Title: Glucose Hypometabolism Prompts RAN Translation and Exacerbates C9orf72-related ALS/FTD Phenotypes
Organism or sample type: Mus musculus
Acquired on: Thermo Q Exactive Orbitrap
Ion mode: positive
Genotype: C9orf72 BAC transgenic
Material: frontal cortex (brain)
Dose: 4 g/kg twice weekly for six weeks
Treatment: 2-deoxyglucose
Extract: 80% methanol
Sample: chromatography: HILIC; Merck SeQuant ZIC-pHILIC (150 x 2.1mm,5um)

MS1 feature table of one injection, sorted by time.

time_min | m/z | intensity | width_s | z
5.66 | 155.092 | 2.6e5 | 14 | -
5.66 | 210.133 | 1.6e5 | 17 | -
5.66 | 86.071 | 1.3e5 | 14 | -
5.66 | 186.091 | 1.2e5 | 24 | -
5.66 | 217.014 | 6.1e4 | 16 | -
5.66 | 248.163 | 5.3e4 | 48 | -
5.66 | 189.138 | 3.1e4 | 23 | -
5.68 | 203.139 | 1.2e5 | 14 | -
5.68 | 289.046 | 6.3e4 | 10 | -
5.68 | 153.102 | 3.5e4 | 74 | -
5.68 | 147.114 | 3.4e4 | 8 | -
5.68 | 215.117 | 3.0e4 | 38 | -
5.70 | 95.060 | 5.4e5 | 9 | -
5.70 | 130.122 | 4.0e5 | 9 | 1
5.70 | 233.149 | 9.0e4 | 19 | -
5.70 | 114.074 | 8.2e4 | 18 | -
5.70 | 148.042 | 8.0e4 | 9 | -
5.70 | 279.130 | 6.8e4 | 13 | -
5.70 | 158.030 | 6.5e4 | 13 | -
5.70 | 167.048 | 5.6e4 | 51 | -
5.70 | 217.104 | 4.1e4 | 19 | -
5.70 | 208.990 | 4.0e4 | 47 | -
5.70 | 173.116 | 3.7e4 | 14 | -
5.72 | 114.071 | 2.2e5 | 18 | -
5.72 | 283.074 | 8.9e4 | 13 | -
5.72 | 163.123 | 8.4e4 | 21 | -
5.72 | 136.021 | 5.0e4 | 75 | -
5.72 | 114.078 | 5.0e4 | 17 | -
5.72 | 440.070 | 4.0e4 | 16 | -
5.72 | 192.101 | 3.5e4 | 29 | -
5.75 | 166.072 | 2.7e5 | 17 | -
5.75 | 206.077 | 2.2e5 | 52 | -
5.75 | 438.073 | 3.4e4 | 16 | -
5.75 | 226.047 | 3.2e4 | 61 | -
5.75 | 172.075 | 3.0e4 | 12 | -
5.77 | 150.091 | 4.3e5 | 17 | -
5.77 | 130.122 | 4.0e5 | 10 | 1
5.77 | 165.051 | 3.6e5 | 57 | 1
5.77 | 222.004 | 1.4e5 | 32 | -
5.77 | 206.991 | 6.1e4 | 50 | -
5.77 | 175.144 | 5.0e4 | 13 | -
5.77 | 188.106 | 3.6e4 | 24 | -
5.79 | 169.133 | 4.0e4 | 51 | -
5.81 | 412.235 | 3.7e4 | 17 | -
5.81 | 228.195 | 3.0e4 | 33 | -
5.83 | 166.051 | 4.8e4 | 38 | -
5.83 | 159.065 | 4.1e4 | 10 | -
5.85 | 216.170 | 2.0e5 | 11 | -
5.85 | 366.151 | 1.8e5 | 9 | -
5.85 | 186.123 | 1.3e5 | 59 | -
5.85 | 148.112 | 1.0e5 | 22 | -
5.85 | 169.097 | 7.0e4 | 19 | -
5.85 | 311.145 | 6.6e4 | 11 | -
5.85 | 153.138 | 4.4e4 | 20 | -
5.85 | 168.102 | 3.4e4 | 18 | -
5.85 | 119.060 | 3.4e4 | 26 | -
5.85 | 339.141 | 3.3e4 | 6 | -
5.88 | 289.040 | 2.5e5 | 16 | 1
5.88 | 149.071 | 8.8e4 | 38 | -
5.88 | 325.153 | 8.0e4 | 10 | -
5.88 | 186.098 | 7.5e4 | 11 | -
5.88 | 134.081 | 6.8e4 | 13 | -
5.88 | 323.137 | 5.3e4 | 8 | -
5.88 | 117.065 | 4.4e4 | 24 | -
5.88 | 190.180 | 4.1e4 | 18 | -
5.88 | 311.021 | 3.8e4 | 15 | -
5.88 | 349.061 | 3.3e4 | 15 | -
5.88 | 555.090 | 3.1e4 | 11 | -
5.90 | 144.982 | 4.3e5 | 48 | 1
5.90 | 208.093 | 3.9e5 | 11 | 1
5.90 | 189.123 | 3.8e5 | 19 | -
5.90 | 479.111 | 1.8e5 | 10 | 1
5.90 | 534.116 | 1.6e5 | 8 | 1
5.90 | 459.014 | 1.5e5 | 9 | 1
5.90 | 148.062 | 1.4e5 | 13 | -
5.90 | 275.074 | 1.1e5 | 9 | -
5.90 | 479.191 | 9.6e4 | 8 | -
5.90 | 210.025 | 5.9e4 | 11 | -
5.90 | 173.092 | 5.2e4 | 49 | -
5.90 | 369.705 | 5.0e4 | 14 | -
5.90 | 268.118 | 4.8e4 | 14 | -
5.90 | 305.014 | 4.4e4 | 18 | -
5.90 | 253.092 | 4.1e4 | 13 | -
5.90 | 268.088 | 4.0e4 | 15 | -
5.90 | 239.138 | 3.5e4 | 28 | -
5.90 | 325.016 | 3.4e4 | 15 | -
5.90 | 326.206 | 3.2e4 | 8 | -
5.90 | 477.174 | 3.1e4 | 5 | -
5.90 | 771.160 | 3.0e4 | 5 | -
5.90 | 493.279 | 3.0e4 | 20 | -
5.92 | 234.076 | 4.6e5 | 16 | 1
5.92 | 148.096 | 2.0e5 | 19 | -
5.92 | 213.070 | 2.0e5 | 11 | -
5.92 | 250.050 | 1.0e5 | 11 | -
5.92 | 126.091 | 1.0e5 | 28 | -
5.92 | 384.070 | 6.5e4 | 16 | -
5.92 | 226.082 | 6.2e4 | 10 | -
5.92 | 299.107 | 6.0e4 | 9 | -
5.92 | 343.144 | 5.8e4 | 11 | -
5.92 | 362.206 | 4.5e4 | 16 | -
5.92 | 533.109 | 4.5e4 | 10 | -
5.92 | 371.031 | 3.7e4 | 11 | -
5.92 | 154.122 | 3.3e4 | 38 | -
5.92 | 373.280 | 3.1e4 | 10 | -
5.92 | 122.081 | 3.1e4 | 22 | -
5.92 | 438.084 | 3.0e4 | 8 | -
5.94 | 196.108 | 1.9e5 | 14 | 1
5.94 | 268.131 | 1.2e5 | 10 | -
5.94 | 210.079 | 7.5e4 | 10 | -
5.94 | 270.147 | 6.1e4 | 18 | -
5.94 | 611.265 | 5.4e4 | 13 | -
5.94 | 401.286 | 3.8e4 | 13 | -
5.94 | 283.100 | 3.7e4 | 9 | -
5.94 | 105.074 | 3.4e4 | 24 | -
5.96 | 382.120 | 2.0e5 | 13 | 1
5.96 | 247.110 | 1.5e5 | 13 | -
5.96 | 118.097 | 9.8e4 | 11 | -
5.96 | 113.034 | 4.8e4 | 11 | -
5.96 | 273.116 | 4.2e4 | 8 | -
5.96 | 199.080 | 4.0e4 | 16 | -
5.98 | 126.066 | 6.5e4 | 31 | -
5.98 | 200.106 | 5.0e4 | 24 | -
5.98 | 242.151 | 4.4e4 | 15 | -
5.98 | 255.133 | 4.2e4 | 13 | -
6.00 | 368.136 | 6.2e4 | 11 | -
6.00 | 176.128 | 6.0e4 | 18 | -
6.00 | 348.237 | 5.3e4 | 13 | -
6.00 | 215.125 | 5.2e4 | 10 | -
6.00 | 174.148 | 4.6e4 | 24 | -
6.00 | 216.142 | 4.4e4 | 9 | -
6.00 | 269.075 | 3.4e4 | 10 | -
6.00 | 440.169 | 3.3e4 | 5 | -
6.00 | 183.061 | 3.3e4 | 29 | -
6.00 | 134.117 | 3.3e4 | 14 | -
6.00 | 170.081 | 3.2e4 | 31 | -
6.00 | 198.127 | 3.1e4 | 42 | -
6.02 | 117.102 | 9.7e4 | 22 | -
6.02 | 215.069 | 8.9e4 | 6 | -
6.02 | 103.086 | 8.7e4 | 24 | -
6.02 | 372.125 | 8.2e4 | 9 | -
6.02 | 559.098 | 7.1e4 | 6 | -
6.02 | 190.107 | 6.8e4 | 15 | -
6.02 | 138.102 | 5.6e4 | 15 | -
6.02 | 89.071 | 4.3e4 | 15 | -
6.02 | 190.126 | 4.2e4 | 16 | -
6.02 | 172.096 | 3.9e4 | 24 | -
6.02 | 315.102 | 3.7e4 | 8 | -
6.02 | 194.084 | 3.7e4 | 26 | -
6.02 | 162.076 | 3.5e4 | 45 | -
6.02 | 225.071 | 3.4e4 | 31 | -
6.04 | 255.080 | 2.2e5 | 11 | -
6.04 | 309.150 | 1.9e5 | 8 | -
6.04 | 298.114 | 1.3e5 | 10 | -
6.04 | 204.122 | 1.1e5 | 9 | -
6.04 | 189.073 | 9.2e4 | 9 | -
6.04 | 160.042 | 8.2e4 | 13 | -
6.04 | 132.065 | 8.1e4 | 14 | -
6.04 | 174.112 | 6.3e4 | 16 | -
6.04 | 334.142 | 5.6e4 | 14 | -
6.04 | 146.067 | 5.4e4 | 16 | -
6.04 | 310.175 | 5.0e4 | 19 | -
6.04 | 174.098 | 4.4e4 | 6 | -
6.04 | 297.127 | 4.2e4 | 11 | -
6.04 | 370.120 | 4.2e4 | 6 | -
6.04 | 253.117 | 4.1e4 | 13 | -
6.04 | 502.130 | 4.1e4 | 6 | -
6.04 | 384.161 | 4.0e4 | 9 | -
6.04 | 109.076 | 3.7e4 | 63 | -
6.04 | 132.076 | 3.7e4 | 26 | -
6.04 | 320.095 | 3.6e4 | 15 | -
6.04 | 184.108 | 3.0e4 | 20 | -
6.06 | 310.147 | 3.7e5 | 8 | 1
6.06 | 143.092 | 3.6e5 | 10 | -
6.06 | 215.138 | 3.2e5 | 13 | -
6.06 | 314.087 | 1.2e5 | 10 | -
6.06 | 210.113 | 1.1e5 | 13 | -
6.06 | 286.088 | 7.9e4 | 10 | -
6.06 | 176.164 | 6.5e4 | 19 | -
6.06 | 219.119 | 6.5e4 | 8 | -
6.06 | 197.103 | 6.5e4 | 10 | -
6.06 | 174.091 | 6.4e4 | 24 | -
6.06 | 233.099 | 6.4e4 | 13 | -
6.06 | 143.118 | 6.4e4 | 19 | -
6.06 | 313.091 | 5.7e4 | 10 | -
6.06 | 413.124 | 5.2e4 | 8 | -
6.06 | 351.173 | 5.1e4 | 6 | -
6.06 | 193.100 | 4.7e4 | 9 | -
6.06 | 414.120 | 4.4e4 | 8 | -
6.06 | 200.128 | 4.3e4 | 14 | -
6.06 | 209.118 | 3.5e4 | 9 | -
6.06 | 124.048 | 3.4e4 | 13 | -
6.09 | 209.078 | 1.7e5 | 8 | -
6.09 | 239.101 | 1.4e5 | 8 | -
6.09 | 276.180 | 1.1e5 | 11 | -
6.09 | 405.100 | 1.0e5 | 6 | -
6.09 | 232.049 | 9.3e4 | 11 | -
6.09 | 269.160 | 8.6e4 | 11 | -
6.09 | 200.023 | 8.2e4 | 53 | -
6.09 | 146.154 | 7.4e4 | 38 | -
6.09 | 404.141 | 6.3e4 | 10 | -
6.09 | 168.065 | 6.1e4 | 63 | -
6.09 | 313.025 | 3.5e4 | 9 | -
6.09 | 313.153 | 3.3e4 | 9 | -
6.09 | 427.082 | 3.3e4 | 9 | -
6.11 | 88.076 | 2.9e5 | 16 | -
6.11 | 250.104 | 2.8e5 | 10 | -
6.11 | 222.148 | 1.1e5 | 42 | -
6.11 | 231.170 | 7.2e4 | 11 | -
6.11 | 137.037 | 6.8e4 | 14 | -
6.11 | 159.020 | 5.7e4 | 8 | -
6.11 | 142.086 | 5.1e4 | 40 | -
6.11 | 208.075 | 4.0e4 | 33 | -
6.11 | 336.072 | 3.7e4 | 10 | -
6.11 | 83.058 | 3.2e4 | 28 | -
6.11 | 127.111 | 3.2e4 | 25 | -
6.13 | 137.040 | 2.6e5 | 13 | -
6.13 | 241.101 | 1.8e5 | 13 | -
6.13 | 259.165 | 7.7e4 | 9 | -
6.13 | 244.133 | 4.8e4 | 24 | -
6.13 | 282.119 | 4.6e4 | 10 | -
6.13 | 209.102 | 3.6e4 | 5 | -
6.13 | 286.175 | 3.6e4 | 22 | -
6.15 | 164.107 | 2.8e5 | 22 | 1
6.15 | 137.041 | 2.2e5 | 11 | -
6.15 | 154.072 | 2.0e5 | 15 | -
6.15 | 167.126 | 1.0e5 | 34 | -
6.15 | 159.033 | 6.5e4 | 9 | -
6.15 | 175.999 | 6.2e4 | 17 | -
6.15 | 252.144 | 6.1e4 | 13 | -
6.15 | 137.035 | 5.5e4 | 5 | -
6.15 | 160.061 | 4.2e4 | 14 | -
6.17 | 180.101 | 1.5e5 | 22 | 1
6.17 | 231.083 | 6.2e4 | 11 | -
6.17 | 240.159 | 3.0e4 | 37 | -
6.19 | 222.036 | 1.1e5 | 15 | -
6.19 | 296.062 | 1.0e5 | 13 | -
6.19 | 119.035 | 3.5e4 | 17 | -
6.19 | 145.133 | 3.5e4 | 30 | -
6.21 | 160.024 | 1.8e5 | 17 | -
6.21 | 186.091 | 8.2e4 | 23 | -
6.21 | 134.060 | 3.2e4 | 18 | -
6.23 | 273.083 | 4.6e5 | 14 | 1
6.23 | 137.050 | 1.9e5 | 18 | -
6.23 | 99.055 | 1.9e5 | 13 | -
6.23 | 393.033 | 3.7e4 | 13 | -
6.23 | 223.107 | 3.7e4 | 11 | -
6.23 | 292.057 | 3.6e4 | 8 | -
6.23 | 453.085 | 3.1e4 | 6 | -
6.25 | 181.009 | 5.4e5 | 15 | 1
6.25 | 311.039 | 3.5e5 | 14 | 1
6.25 | 317.047 | 1.5e5 | 10 | -
6.25 | 219.133 | 1.5e5 | 28 | -
6.25 | 196.983 | 1.4e5 | 13 | -
6.25 | 371.051 | 1.3e5 | 11 | -
6.25 | 84.081 | 1.1e5 | 20 | -
6.25 | 224.038 | 8.1e4 | 9 | -
6.25 | 117.110 | 7.0e4 | 25 | -
6.25 | 201.051 | 6.8e4 | 16 | -
6.25 | 339.029 | 6.4e4 | 14 | -
6.25 | 370.114 | 4.2e4 | 8 | -
6.25 | 235.013 | 3.0e4 | 10 | -
6.28 | 122.096 | 4.3e5 | 29 | -
6.28 | 208.133 | 1.4e5 | 36 | -
6.28 | 276.040 | 1.2e5 | 17 | -
6.28 | 137.065 | 6.4e4 | 35 | -
6.30 | 299.118 | 1.2e5 | 12 | -
6.30 | 176.532 | 4.7e4 | 8 | -
6.30 | 279.068 | 4.2e4 | 11 | -
6.30 | 218.965 | 3.5e4 | 10 | -
6.32 | 165.102 | 2.6e5 | 18 | 1
6.32 | 176.139 | 9.6e4 | 25 | -
6.32 | 185.107 | 8.5e4 | 19 | -
6.32 | 295.046 | 8.3e4 | 15 | -
6.32 | 202.991 | 8.3e4 | 14 | -
6.32 | 277.136 | 6.4e4 | 14 | -
6.32 | 159.042 | 6.3e4 | 10 | -
6.32 | 131.118 | 3.3e4 | 46 | -
6.32 | 189.102 | 3.2e4 | 14 | -
6.34 | 159.035 | 5.5e4 | 6 | -
6.34 | 240.134 | 5.5e4 | 10 | -
6.34 | 247.096 | 4.8e4 | 42 | -
6.34 | 317.016 | 4.3e4 | 17 | -
6.34 | 123.099 | 3.9e4 | 19 | -
6.34 | 224.000 | 3.5e4 | 16 | -
6.36 | 121.072 | 5.4e5 | 8 | -
6.36 | 241.060 | 5.1e5 | 21 | -
6.36 | 260.066 | 2.0e5 | 13 | -
6.36 | 203.062 | 1.7e5 | 14 | 1
6.36 | 240.079 | 1.4e5 | 13 | 1
6.36 | 225.083 | 1.0e5 | 23 | -
6.36 | 244.088 | 8.4e4 | 16 | -
6.36 | 228.097 | 7.5e4 | 19 | -
6.36 | 286.150 | 7.2e4 | 16 | -
6.36 | 181.039 | 6.0e4 | 18 | -
6.36 | 280.128 | 4.2e4 | 27 | -
6.36 | 289.136 | 3.5e4 | 12 | -
6.38 | 182.027 | 3.7e5 | 16 | 1
6.38 | 219.040 | 2.4e5 | 16 | -
6.38 | 130.542 | 1.8e5 | 9 | -
6.38 | 184.056 | 1.3e5 | 22 | -
6.38 | 111.537 | 1.1e5 | 12 | -
6.38 | 132.050 | 1.1e5 | 10 | -
6.38 | 122.553 | 1.0e5 | 9 | -
6.38 | 122.547 | 9.5e4 | 12 | -
6.38 | 141.552 | 9.4e4 | 9 | -
6.38 | 113.107 | 6.9e4 | 42 | -
6.38 | 200.045 | 5.7e4 | 14 | -
6.38 | 250.079 | 4.4e4 | 16 | -
6.38 | 144.927 | 3.9e4 | 18 | -
6.38 | 260.055 | 3.2e4 | 18 | -
6.38 | 140.045 | 3.0e4 | 9 | -
6.40 | 128.953 | 1.2e5 | 24 | -
6.40 | 124.039 | 5.7e4 | 86 | -
6.40 | 222.129 | 4.5e4 | 16 | -
6.40 | 159.007 | 4.1e4 | 19 | -
6.40 | 241.010 | 3.4e4 | 27 | -
6.40 | 209.078 | 3.1e4 | 13 | -
6.43 | 242.063 | 4.2e4 | 21 | -
6.43 | 262.981 | 3.6e4 | 16 | -
6.43 | 322.909 | 3.2e4 | 14 | -
6.45 | 202.154 | 5.1e5 | 12 | 1
6.45 | 149.107 | 1.2e5 | 23 | -
6.47 | 249.071 | 4.8e4 | 14 | -
6.47 | 196.125 | 3.0e4 | 13 | -
6.49 | 174.112 | 4.6e4 | 18 | -
6.49 | 211.126 | 3.1e4 | 18 | -
6.49 | 196.123 | 3.0e4 | 14 | -
6.51 | 139.097 | 1.8e5 | 22 | -
6.51 | 202.086 | 4.3e4 | 16 | -
6.51 | 244.111 | 4.2e4 | 14 | -
6.54 | 120.102 | 1.3e5 | 12 | -
6.54 | 178.133 | 8.3e4 | 7 | -
6.54 | 332.118 | 4.5e4 | 13 | -
6.54 | 83.063 | 3.0e4 | 10 | -
6.56 | 243.170 | 3.5e5 | 10 | 1
6.56 | 189.123 | 2.2e5 | 13 | -
6.56 | 232.151 | 1.8e5 | 9 | -
6.56 | 334.221 | 1.1e5 | 12 | 1
6.56 | 190.130 | 9.9e4 | 10 | -
6.56 | 139.086 | 5.6e4 | 63 | -
6.56 | 270.147 | 5.3e4 | 12 | -
6.56 | 327.007 | 4.1e4 | 38 | -
6.56 | 187.095 | 3.6e4 | 9 | -
6.56 | 185.092 | 3.4e4 | 84 | -
6.56 | 192.102 | 3.4e4 | 12 | -
6.56 | 265.176 | 3.1e4 | 55 | -
6.56 | 210.123 | 3.0e4 | 21 | -
6.58 | 212.054 | 4.6e5 | 10 | -
6.58 | 210.049 | 1.9e5 | 11 | -
6.58 | 197.077 | 1.0e5 | 9 | -
6.58 | 208.093 | 9.1e4 | 10 | -
6.58 | 230.094 | 7.3e4 | 26 | -
6.58 | 369.171 | 6.2e4 | 8 | -
6.58 | 139.123 | 5.8e4 | 65 | -
6.58 | 260.160 | 5.8e4 | 18 | -
6.58 | 141.065 | 5.7e4 | 78 | -
6.58 | 141.102 | 5.7e4 | 19 | -
6.60 | 118.065 | 2.0e5 | 11 | -
6.60 | 195.122 | 1.5e5 | 30 | -
6.60 | 212.075 | 1.2e5 | 10 | -
6.60 | 190.086 | 9.9e4 | 13 | -
6.60 | 103.054 | 9.0e4 | 10 | -
6.60 | 149.059 | 8.5e4 | 10 | -
6.60 | 401.249 | 8.1e4 | 10 | -
6.60 | 100.112 | 7.8e4 | 25 | -
6.60 | 131.049 | 7.6e4 | 9 | -
6.60 | 167.083 | 6.8e4 | 10 | -
6.60 | 129.066 | 5.7e4 | 31 | -
6.60 | 229.071 | 5.7e4 | 8 | -
6.60 | 246.144 | 4.5e4 | 10 | -
6.60 | 158.081 | 3.9e4 | 8 | -
6.60 | 214.052 | 3.3e4 | 9 | -
6.60 | 164.092 | 3.3e4 | 8 | -
6.60 | 138.066 | 3.1e4 | 28 | -
6.60 | 127.061 | 3.0e4 | 23 | -
6.62 | 176.107 | 3.0e5 | 22 | 1
6.62 | 363.705 | 2.3e5 | 24 | 2
6.62 | 144.080 | 1.8e5 | 11 | -
6.62 | 201.038 | 1.5e5 | 11 | -
6.62 | 412.167 | 9.8e4 | 13 | -
6.62 | 237.106 | 9.3e4 | 10 | -
6.62 | 155.117 | 9.2e4 | 104 | -
6.62 | 302.124 | 8.1e4 | 8 | -
6.62 | 226.090 | 6.8e4 | 6 | -
6.62 | 161.107 | 5.3e4 | 11 | -
6.62 | 169.060 | 5.0e4 | 14 | -
6.62 | 188.082 | 4.2e4 | 6 | -
6.62 | 107.049 | 3.6e4 | 12 | -
6.62 | 121.077 | 3.6e4 | 6 | -
6.62 | 156.102 | 3.4e4 | 65 | -
6.62 | 172.096 | 3.3e4 | 26 | -
6.62 | 213.159 | 3.0e4 | 32 | -
6.62 | 359.264 | 3.0e4 | 17 | -
6.64 | 189.078 | 1.5e5 | 9 | -
6.64 | 160.133 | 9.5e4 | 15 | -
6.64 | 212.102 | 8.4e4 | 8 | -
6.64 | 230.044 | 7.4e4 | 9 | -
6.64 | 257.096 | 6.8e4 | 10 | -
6.64 | 312.993 | 5.8e4 | 13 | -
6.64 | 142.097 | 4.4e4 | 11 | -
